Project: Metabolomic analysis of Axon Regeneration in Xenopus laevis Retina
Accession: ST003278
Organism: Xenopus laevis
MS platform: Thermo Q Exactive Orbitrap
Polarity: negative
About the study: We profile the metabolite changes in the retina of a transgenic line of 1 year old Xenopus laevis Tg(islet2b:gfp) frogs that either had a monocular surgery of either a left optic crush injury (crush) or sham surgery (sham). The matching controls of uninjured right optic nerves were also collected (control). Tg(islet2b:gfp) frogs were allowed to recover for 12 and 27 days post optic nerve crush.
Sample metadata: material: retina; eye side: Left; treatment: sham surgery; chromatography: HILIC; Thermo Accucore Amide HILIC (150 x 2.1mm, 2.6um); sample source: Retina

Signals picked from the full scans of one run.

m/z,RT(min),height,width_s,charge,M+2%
231.071,1.20,2.8e4,4,-,-
422.230,1.20,2.5e4,13,-,-
258.985,1.20,1.9e4,12,-,-
259.001,1.20,1.8e4,15,-,-
112.982,1.20,1.7e4,3,-,-
441.681,1.20,1.7e4,8,-,-
595.326,1.20,1.4e4,14,-,-
387.078,1.20,1.4e4,4,-,-
439.684,1.20,1.4e4,4,-,-
432.097,1.20,1.1e4,6,-,-
262.976,1.20,1.1e4,17,-,-
251.115,1.20,1.0e4,13,-,-
241.758,1.20,9.6e3,10,-,-
443.679,1.20,9.1e3,7,-,-
222.811,1.20,8.7e3,9,-,-
159.994,1.21,1.0e4,13,-,-
82.971,1.23,1.4e5,9,1,-
196.811,1.23,2.5e4,4,-,-
164.835,1.25,6.1e4,6,-,-
80.974,1.27,3.2e5,6,-,-
173.084,1.30,2.1e4,4,-,-
159.869,1.30,2.0e4,5,-,-
134.864,1.35,2.9e5,4,-,-
136.862,1.35,1.4e5,4,-,-
186.103,1.35,7.0e4,8,-,-
168.989,1.37,2.3e4,9,-,-
80.974,1.39,2.4e5,5,-,-
144.922,1.39,8.1e4,6,-,-
134.894,1.39,5.3e4,3,-,-
115.920,1.39,3.4e4,6,-,-
116.927,1.39,2.3e4,7,-,-
193.815,1.39,1.4e4,4,-,-
150.889,1.41,1.2e4,6,-,-
99.925,1.41,8.3e3,6,-,-
80.974,1.44,3.3e5,7,-,-
178.977,1.48,1.5e5,4,-,-
352.073,1.48,1.2e5,3,-,-
336.078,1.48,6.2e4,4,-,-
248.974,1.48,4.3e4,3,-,-
226.978,1.48,1.1e4,6,-,-
